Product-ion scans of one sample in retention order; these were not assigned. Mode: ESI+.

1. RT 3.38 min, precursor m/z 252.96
strong, > 30 %: 198.93, 234.95, 216.94, 235.95, 236.94, 218.93, 199.92, 93.07, 62.90
medium, 5–30 %: 102.10

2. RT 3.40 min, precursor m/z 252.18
strong, > 30 %: 216.94, 234.95, 180.92, 217.93, 120.96, 234.98, 165.10, 199.93, 251.87, 229.92

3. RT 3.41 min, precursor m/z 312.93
strong, > 30 %: 276.91, 258.90, 278.93, 294.92, 209.78, 297.94, 182.88, 276.94, 163.96, 241.90

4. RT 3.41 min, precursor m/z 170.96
strong, > 30 %: 134.94, 116.93, 107.45, 137.97, 124.98, 133.97, 142.99, 143.94, 136.99, 157.95

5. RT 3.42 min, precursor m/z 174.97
strong, > 30 %: 174.97, 156.96, 134.94, 138.96, 100.94
medium, 5–30 %: 106.98, 152.94, 116.93, 134.10, 152.96

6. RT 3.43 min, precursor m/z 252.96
strong, > 30 %: 198.92, 234.95, 216.93, 235.96, 199.92, 252.95, 180.92, 208.93
medium, 5–30 %: 146.44, 183.90

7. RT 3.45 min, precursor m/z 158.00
strong, > 30 %: 106.96, 124.97, 142.98, 88.95, 97.96, 133.98, 134.49
medium, 5–30 %: 115.97, 143.49, 116.93

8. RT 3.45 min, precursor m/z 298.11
strong, > 30 %: 194.93, 254.93, 267.05, 143.49, 238.42, 260.92, 169.40, 179.12, 241.09, 267.91

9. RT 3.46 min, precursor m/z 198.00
strong, > 30 %: 138.96, 175.97, 140.96, 156.96, 174.97, 158.97, 176.98, 120.95, 122.95, 173.95

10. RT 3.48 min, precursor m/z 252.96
strong, > 30 %: 234.95, 198.93, 216.94, 180.92, 80.47, 236.00, 236.95, 235.95, 119.05
medium, 5–30 %: 181.95

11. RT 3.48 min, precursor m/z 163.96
strong, > 30 %: 97.96, 142.99, 133.98, 146.95, 140.03, 58.41, 116.93, 106.97, 136.96, 126.47

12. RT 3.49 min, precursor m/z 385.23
strong, > 30 %: 314.16, 200.12, 172.09, 315.17, 296.15, 201.12, 159.08, 185.12, 145.06
medium, 5–30 %: 146.07

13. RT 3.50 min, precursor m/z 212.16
strong, > 30 %: 133.98, 106.96, 138.09, 194.15
medium, 5–30 %: 134.95, 97.96, 122.10, 124.97, 102.97, 176.14

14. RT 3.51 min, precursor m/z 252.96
strong, > 30 %: 234.95, 216.94, 198.93, 236.94, 208.93, 218.94
medium, 5–30 %: 120.95, 167.92, 252.96, 235.95

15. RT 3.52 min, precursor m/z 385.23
strong, > 30 %: 200.12, 314.16, 146.07, 186.10, 109.04, 141.10
medium, 5–30 %: 315.17, 309.89, 243.13, 172.09

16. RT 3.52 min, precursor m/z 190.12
strong, > 30 %: 144.08, 145.09, 190.13, 118.06, 130.06, 86.01
medium, 5–30 %: 68.33, 142.06, 131.07, 132.08

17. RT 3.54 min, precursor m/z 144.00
strong, > 30 %: 116.94, 57.99, 124.98, 88.96, 97.96, 58.58, 115.97
medium, 5–30 %: 47.36

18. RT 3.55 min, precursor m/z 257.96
strong, > 30 %: 234.94, 236.94, 198.93, 213.93, 216.94, 106.97, 201.92, 181.90, 199.01, 124.97

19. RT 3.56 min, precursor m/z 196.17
strong, > 30 %: 174.98, 138.96, 156.96
medium, 5–30 %: 116.93, 134.94, 146.45, 142.91, 72.67, 172.23, 93.08

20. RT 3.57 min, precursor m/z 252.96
strong, > 30 %: 198.93, 234.95, 216.93, 180.91, 180.93
medium, 5–30 %: 141.07, 252.95, 235.94, 156.97, 174.98

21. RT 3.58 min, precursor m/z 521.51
strong, > 30 %: 330.46, 312.96, 374.83, 368.87, 258.99, 339.62, 339.47, 433.95, 114.26, 361.96

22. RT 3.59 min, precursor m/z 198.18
strong, > 30 %: 174.97, 138.95, 122.95, 156.97, 120.95, 140.96, 158.97, 139.96, 198.18
medium, 5–30 %: 107.09

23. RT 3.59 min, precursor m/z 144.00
strong, > 30 %: 106.96, 98.98, 124.97, 82.92, 138.96, 134.94, 103.95, 101.84
medium, 5–30 %: 116.93, 116.96

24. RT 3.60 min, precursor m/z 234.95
strong, > 30 %: 234.95, 208.93, 198.93, 216.94, 168.92, 174.98, 81.45, 164.09, 212.91, 93.00

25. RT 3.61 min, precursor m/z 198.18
strong, > 30 %: 156.97, 174.97, 138.95, 122.95, 176.98, 107.09, 140.96, 158.97, 91.06, 95.09

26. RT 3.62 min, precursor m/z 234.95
strong, > 30 %: 180.92, 216.94, 168.92, 234.95, 198.96, 201.94, 76.63, 182.93, 133.91, 198.93

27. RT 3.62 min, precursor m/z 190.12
strong, > 30 %: 118.06, 144.08, 132.36, 132.91, 134.95, 79.74, 152.95, 103.29, 154.96, 176.89

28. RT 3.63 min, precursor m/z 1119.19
strong, > 30 %: 198.18, 196.17
medium, 5–30 %: 199.19, 197.17, 106.12, 198.92, 62.76, 198.15, 49.35, 67.23

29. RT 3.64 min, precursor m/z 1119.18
strong, > 30 %: 198.18
medium, 5–30 %: 199.19, 196.17, 197.17, 143.50, 198.00
weak, ≤ 5 %: 180.57, 144.53, 156.61, 95.09

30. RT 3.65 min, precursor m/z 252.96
strong, > 30 %: 234.95, 198.93, 252.96, 216.94, 201.12
medium, 5–30 %: 180.92, 49.94, 165.90, 128.44, 196.48

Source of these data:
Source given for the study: Actinomyces
Instrument: maXis
Project: ICBG Stuffs Upload
